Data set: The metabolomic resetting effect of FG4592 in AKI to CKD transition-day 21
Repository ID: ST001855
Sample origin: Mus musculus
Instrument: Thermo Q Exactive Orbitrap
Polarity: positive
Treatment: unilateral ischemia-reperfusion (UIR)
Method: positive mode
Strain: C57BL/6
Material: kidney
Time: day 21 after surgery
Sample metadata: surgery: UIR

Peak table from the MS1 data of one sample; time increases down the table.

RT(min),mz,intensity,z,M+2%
10.69,152.1,2.0e5,-,-
10.69,137.1,1.9e5,-,-
10.69,99.1,1.8e5,-,-
10.72,136.1,8.9e5,-,-
10.72,171.1,5.4e5,-,-
10.72,111.1,4.9e5,-,-
10.72,141.1,3.6e5,-,-
10.72,206.1,2.7e5,-,-
10.74,144.1,1.1e6,-,-
10.74,101.1,7.4e5,-,-
10.74,133.1,6.8e5,1,-
10.74,114.1,5.3e5,-,-
10.74,144.1,5.1e5,-,-
10.74,146.1,3.9e5,-,-
10.77,111.1,6.1e5,-,-
10.77,200.2,3.3e5,-,-
10.77,172.1,2.4e5,-,-
10.77,168.1,1.8e5,-,-
10.79,132.1,2.8e6,1,4
10.79,112.0,8.1e5,-,-
10.79,107.1,5.6e5,-,-
10.79,284.3,4.6e5,-,-
10.79,232.1,2.3e5,-,-
10.79,181.1,2.1e5,-,-
10.79,183.1,2.0e5,-,-
10.82,101.1,7.1e5,-,-
10.82,151.1,4.7e5,-,-
10.82,132.1,4.2e5,-,-
10.82,200.2,3.6e5,-,-
10.82,206.1,3.2e5,-,-
10.84,209.1,3.4e6,1,5
10.84,399.2,3.3e6,-,-
10.84,140.1,2.7e6,1,-
10.84,394.2,2.1e6,1,-
10.84,194.1,7.1e5,-,-
10.84,256.3,6.8e5,1,-
10.84,135.1,4.2e5,-,-
10.84,191.1,2.8e5,-,-
10.84,128.1,2.8e5,-,-
10.87,174.1,3.1e5,-,-
10.87,130.2,2.1e5,-,-
10.87,122.1,1.7e5,-,-
10.89,123.1,1.0e6,1,-
10.89,172.2,2.5e5,-,-
10.89,185.1,2.3e5,-,-
10.89,176.1,2.3e5,-,-
10.89,99.1,1.8e5,-,-
10.92,219.2,8.5e5,-,-
10.92,128.1,7.8e5,-,-
10.92,110.5,4.4e5,-,-
10.94,357.3,1.3e6,1,-
10.94,212.2,7.4e5,-,-
10.94,187.1,3.2e5,-,-
10.94,356.2,1.9e5,-,-
10.97,199.2,7.1e5,-,-
10.97,734.4,3.3e5,-,-
11.00,123.1,1.0e6,-,-
11.00,141.1,4.6e5,-,-
11.00,716.5,3.1e5,-,-
11.00,200.0,2.8e5,-,-
11.00,125.1,2.4e5,-,-
11.00,466.2,2.0e5,-,-
11.00,601.3,1.8e5,-,-
11.00,142.1,1.7e5,-,-
11.02,171.1,2.4e6,-,-
11.02,151.1,5.5e5,-,-
11.02,139.0,5.1e5,-,-
11.02,200.2,4.7e5,-,-
11.02,186.1,2.5e5,-,-
11.02,154.0,2.3e5,-,-
11.04,132.1,2.9e6,-,-
11.04,101.1,2.0e6,-,-
11.04,144.1,1.1e6,-,-
11.04,256.3,1.1e6,1,-
11.04,224.1,6.0e5,-,-
11.04,144.1,5.2e5,-,-
11.04,128.1,3.3e5,-,-
11.04,222.1,2.5e5,-,-
11.04,289.1,2.0e5,-,-
11.04,137.1,2.0e5,-,-
11.07,335.2,1.1e6,-,-
11.07,402.2,8.6e5,-,-
11.07,101.1,8.4e5,-,-
11.07,393.2,7.4e5,-,-
11.07,317.2,5.5e5,1,-
11.07,402.7,4.8e5,-,-
11.07,200.2,4.3e5,-,-
11.07,156.1,3.7e5,-,-
11.07,222.1,2.8e5,-,-
11.10,194.1,7.3e5,1,-
11.10,223.1,4.0e5,-,-
11.10,146.1,2.9e5,-,-
11.10,169.1,2.0e5,-,-
11.12,107.1,5.3e5,-,-
11.12,716.5,2.9e5,-,-
11.12,179.1,2.5e5,-,-
11.15,112.0,7.5e5,-,-
11.15,160.1,5.8e5,-,-
11.15,178.1,4.8e5,-,-
11.15,295.2,3.7e5,-,-
11.15,257.2,3.2e5,-,-
11.15,228.2,2.2e5,-,-
11.17,190.1,2.7e6,1,-
11.17,199.2,6.2e5,-,-
11.17,114.1,3.9e5,-,-
11.17,198.2,2.5e5,-,-
11.17,316.3,2.3e5,-,-
11.17,188.0,2.2e5,-,-
11.17,99.1,2.0e5,-,-
11.17,168.1,1.8e5,-,-
11.20,155.0,3.1e6,1,-
11.20,205.1,2.4e6,-,-
11.20,129.1,5.6e5,-,-
11.20,158.1,5.1e5,-,-
11.20,351.2,2.7e5,-,-
11.20,498.4,2.5e5,-,-
11.20,169.1,2.3e5,-,-
11.20,112.1,2.0e5,-,-
11.20,217.2,1.9e5,-,-
11.22,331.2,1.9e6,1,-
11.22,114.1,1.6e6,-,-
11.22,166.1,1.4e6,-,-
11.22,144.1,1.1e6,-,-
11.22,268.2,7.0e5,-,-
11.22,144.1,5.0e5,-,-
11.22,174.1,3.3e5,-,-
11.22,290.2,2.9e5,1,-
11.22,138.1,2.6e5,-,-
11.22,152.1,2.3e5,-,-
11.25,123.1,9.7e5,-,-
11.25,127.1,5.4e5,-,-
11.25,114.1,5.4e5,-,-
11.25,200.0,3.4e5,-,-
11.25,117.1,2.4e5,-,-
11.25,110.1,1.9e5,-,-
11.27,202.2,3.0e6,-,-
11.27,132.1,2.6e6,1,-
11.27,112.0,9.8e5,-,-
11.27,101.1,8.3e5,-,-
11.27,194.1,5.8e5,-,-
11.27,94.0,4.7e5,-,-
11.27,141.1,4.2e5,-,-
11.27,150.1,4.0e5,-,-
11.27,119.1,2.5e5,-,-
11.27,340.2,2.3e5,-,-
11.30,101.1,1.7e6,-,-
11.30,806.4,9.8e5,1,-
11.30,144.1,5.3e5,-,-
11.30,734.4,4.8e5,1,-
11.30,237.2,2.5e5,-,-
11.30,267.2,2.0e5,-,-
11.32,312.2,2.3e6,-,-
11.32,144.1,1.1e6,1,-
11.32,159.1,8.2e5,-,-
11.32,199.2,6.1e5,1,-
11.32,228.2,4.2e5,-,-
11.32,110.5,3.9e5,-,-
11.32,281.2,3.6e5,-,-
11.32,152.1,2.5e5,-,-
11.35,132.1,2.9e6,-,-
11.35,123.1,1.1e6,-,-
11.35,144.1,5.3e5,1,-
11.35,219.2,5.2e5,-,-
11.35,130.1,5.1e5,-,-
11.35,141.1,5.0e5,-,-
11.35,169.1,4.6e5,-,-
11.35,159.1,4.4e5,-,-
11.35,181.1,2.2e5,-,-
11.35,167.1,1.9e5,-,-
11.38,126.1,6.6e5,1,-
11.38,335.2,2.6e5,-,-
11.38,178.1,2.4e5,-,-
11.38,524.4,1.8e5,-,-
11.40,130.1,6.2e5,-,-
11.40,187.1,3.4e5,-,-
11.40,129.1,3.0e5,-,-
11.40,237.2,2.8e5,-,-
11.40,717.5,2.4e5,-,-
11.43,118.1,3.5e6,1,24
11.43,306.2,1.7e6,-,-
11.43,356.3,1.0e6,-,-
11.43,286.2,9.2e5,-,-
11.43,151.1,5.9e5,-,-
11.43,139.0,4.1e5,-,-
11.43,156.1,3.5e5,-,-
11.43,98.1,3.1e5,-,-
11.43,185.1,2.4e5,-,-
11.43,203.1,2.4e5,-,-
11.43,125.1,2.4e5,-,-
11.43,147.1,2.3e5,-,-
11.43,122.1,2.1e5,-,-
11.43,139.1,1.8e5,-,-
11.45,762.4,2.1e6,-,-
11.45,256.3,1.9e6,-,-
11.45,378.3,1.5e6,-,-
11.45,199.2,6.5e5,1,-
11.45,129.1,5.4e5,-,-
11.45,764.4,3.4e5,-,-
11.45,371.2,3.4e5,-,-
11.45,206.1,3.1e5,-,-
11.45,295.2,3.0e5,-,-
11.45,117.1,2.4e5,-,-
11.48,312.2,1.2e6,-,-
11.48,128.1,9.3e5,-,-
11.48,155.1,8.4e5,-,-
11.48,126.1,4.6e5,-,-
11.48,146.1,3.6e5,-,-
11.48,228.2,1.9e5,-,-
11.50,224.1,5.4e5,-,-
11.50,353.2,5.1e5,1,-
11.50,129.1,4.0e5,-,-
11.53,116.1,2.4e6,-,-
11.53,144.1,1.1e6,-,-
11.53,391.3,7.9e5,-,-
11.53,144.1,5.0e5,-,-
11.53,158.1,4.9e5,-,-
11.53,199.1,4.6e5,1,-
11.53,174.1,3.6e5,-,-
11.53,518.3,2.3e5,-,-
11.55,137.0,2.0e6,1,7
11.55,257.3,4.1e5,-,-
11.55,128.1,3.5e5,-,-
11.55,304.3,2.3e5,-,-
11.58,114.1,1.3e6,-,-
11.58,393.2,3.0e5,-,-
11.58,260.3,1.8e5,-,-
11.61,112.0,1.5e6,-,-
11.61,181.0,6.0e5,-,-
11.61,271.1,2.2e5,-,-
11.61,152.1,2.1e5,-,-
11.61,181.1,1.8e5,-,-
11.63,166.1,1.5e6,-,-
11.63,413.2,8.1e5,-,-
11.63,128.1,7.7e5,-,-
11.63,130.1,6.3e5,-,-
11.63,223.1,5.5e5,-,-
11.63,114.1,5.1e5,-,-
11.63,156.0,3.6e5,-,-
11.66,132.1,4.0e5,-,-
11.66,274.2,3.0e5,-,-
11.66,379.3,2.9e5,-,-
11.66,174.2,2.8e5,-,-
11.66,155.1,1.8e5,-,-
11.68,136.1,1.1e6,-,-
11.68,123.1,8.5e5,-,-
11.68,194.1,5.6e5,1,-
11.68,158.1,4.7e5,-,-
11.68,297.3,3.0e5,-,-
11.68,99.1,2.0e5,-,-
11.70,171.1,2.3e6,-,-
11.70,382.2,8.1e5,-,-
11.70,141.1,4.2e5,-,-
11.70,187.1,3.5e5,-,-
11.70,139.0,3.5e5,-,-
11.70,128.1,3.2e5,-,-
11.70,206.1,3.0e5,-,-
11.73,144.1,2.7e6,1,-
11.73,198.2,1.1e6,-,-
11.73,180.2,8.0e5,-,-
11.73,107.1,5.2e5,-,-
11.73,831.5,4.7e5,-,-
11.73,129.1,4.6e5,-,-
11.73,100.1,3.0e5,-,-
11.73,282.2,2.9e5,-,-
11.73,117.1,2.6e5,-,-
11.73,139.0,2.0e5,-,-
11.75,806.4,8.8e5,1,-
11.75,171.1,7.7e5,-,-
11.75,193.1,4.0e5,-,-
11.75,181.1,2.0e5,-,-
11.78,315.1,3.3e6,-,-
11.78,226.2,1.9e6,-,-
11.78,257.3,6.5e5,-,-
11.78,141.1,5.0e5,-,-
11.78,132.1,4.5e5,-,-
11.78,110.5,3.5e5,-,-
11.78,119.1,2.8e5,-,-
11.78,186.1,2.6e5,-,-
11.78,392.3,2.5e5,-,-
11.78,112.1,2.0e5,-,-
11.80,128.1,9.0e5,-,-
11.80,151.1,6.0e5,-,-
11.80,224.1,5.6e5,1,21
11.80,114.1,5.2e5,-,-
11.80,717.5,4.5e5,-,-
11.80,133.1,2.2e5,-,-
11.80,129.1,2.0e5,-,-
11.83,319.2,1.2e6,-,-
11.83,337.2,1.1e6,1,-
11.83,140.1,8.0e5,-,-
11.83,377.2,7.9e5,1,-
11.83,187.1,3.2e5,-,-
11.83,581.3,2.2e5,-,-
11.83,194.1,1.9e5,-,-
11.83,185.1,1.7e5,-,-
11.85,268.2,2.1e6,-,-
11.85,260.3,1.8e6,-,-
11.85,337.2,9.2e5,1,-
11.85,280.2,8.3e5,-,-
11.85,301.2,7.2e5,-,-
11.85,184.1,6.6e5,-,-
11.85,518.3,5.0e5,1,-
11.85,302.2,3.6e5,-,-
11.85,559.8,2.8e5,-,-
11.85,119.1,2.8e5,-,-
11.85,267.2,2.3e5,-,-
11.85,183.1,2.2e5,-,-
11.88,136.1,1.0e6,1,-
11.88,120.1,7.8e5,-,-
11.88,237.2,3.0e5,-,-
11.88,172.2,2.7e5,-,-
11.91,401.3,6.8e5,-,-
11.91,198.0,4.3e5,-,-
11.91,195.1,3.1e5,-,-
11.91,99.1,1.9e5,-,-
11.91,258.2,1.9e5,-,-
11.93,132.1,2.8e6,-,-
11.93,427.3,6.8e5,-,-
11.93,130.1,6.8e5,-,-
11.93,413.2,6.5e5,-,-
11.93,111.1,6.3e5,-,-
11.93,141.1,5.8e5,-,-
11.93,132.1,4.3e5,-,-
11.93,122.1,2.4e5,-,-
11.93,272.2,1.8e5,-,-
11.96,137.0,2.0e6,-,-
11.96,232.2,1.2e6,-,-
11.96,123.1,9.8e5,-,-
11.96,139.1,2.8e5,-,-
11.98,163.0,3.4e6,1,-
11.98,299.1,1.1e6,-,-
11.98,236.2,1.1e6,-,-
11.98,246.2,9.2e5,1,-
11.98,214.1,8.1e5,1,9
11.98,156.1,5.6e5,1,-
11.98,110.5,4.2e5,-,-
11.98,128.1,3.5e5,-,-
11.98,195.1,2.8e5,-,-
11.98,164.1,2.6e5,-,-
11.98,224.0,1.9e5,-,-
11.98,252.2,1.8e5,-,-
11.98,498.3,1.8e5,-,-
12.01,114.1,1.4e6,-,-
12.01,150.1,4.7e5,1,-
12.01,285.3,3.2e5,-,-
12.01,156.1,3.2e5,-,-
12.01,172.1,2.6e5,-,-
12.01,142.1,2.3e5,-,-
12.03,291.2,1.1e6,-,-
12.03,123.1,1.1e6,-,-
12.03,136.1,1.1e6,-,-
12.03,427.3,9.9e5,-,-
12.03,348.3,7.0e5,-,-
12.03,114.1,5.2e5,-,-
12.03,187.1,3.4e5,-,-
12.03,125.1,2.6e5,-,-
12.06,335.2,1.1e6,-,-
12.06,128.1,9.0e5,-,-
12.06,297.3,6.6e5,1,-
12.06,130.1,6.2e5,-,-
12.06,317.2,6.1e5,-,-
12.06,146.1,5.2e5,-,-
12.06,193.1,3.4e5,-,-
12.06,206.1,3.3e5,-,-
12.06,358.2,2.4e5,-,-
12.06,299.2,2.2e5,-,-
12.06,154.0,2.0e5,-,-
12.06,302.2,1.8e5,-,-
12.06,149.1,1.7e5,-,-
12.08,155.0,3.0e6,-,-
12.08,139.1,1.8e6,-,-
12.08,199.2,5.5e5,-,-
12.08,107.1,5.3e5,-,-
12.08,233.1,4.6e5,-,-
12.08,353.2,3.8e5,-,-
12.08,482.4,2.1e5,-,-
12.11,171.1,2.2e6,-,-
12.11,123.1,8.1e5,-,-
12.11,110.5,5.0e5,-,-
12.11,255.1,4.1e5,-,-
12.11,300.3,3.5e5,-,-
12.11,390.1,3.4e5,-,-
12.11,296.1,2.6e5,-,-
12.11,186.1,2.1e5,-,-
12.11,313.3,2.0e5,-,-
12.11,378.3,1.9e5,-,-
12.11,100.1,1.7e5,-,-
12.13,118.1,3.3e6,-,-
12.13,318.3,2.2e6,-,-
12.13,339.2,1.8e6,-,-
12.13,114.1,1.5e6,1,-
12.13,84.0,1.4e6,-,-
12.13,120.1,9.0e5,-,-
12.13,209.1,6.2e5,-,-
12.13,132.1,4.7e5,-,-
12.13,401.2,3.3e5,-,-
12.13,185.1,2.6e5,-,-
12.13,174.2,2.5e5,-,-
12.13,228.2,2.0e5,-,-
12.13,99.1,2.0e5,-,-
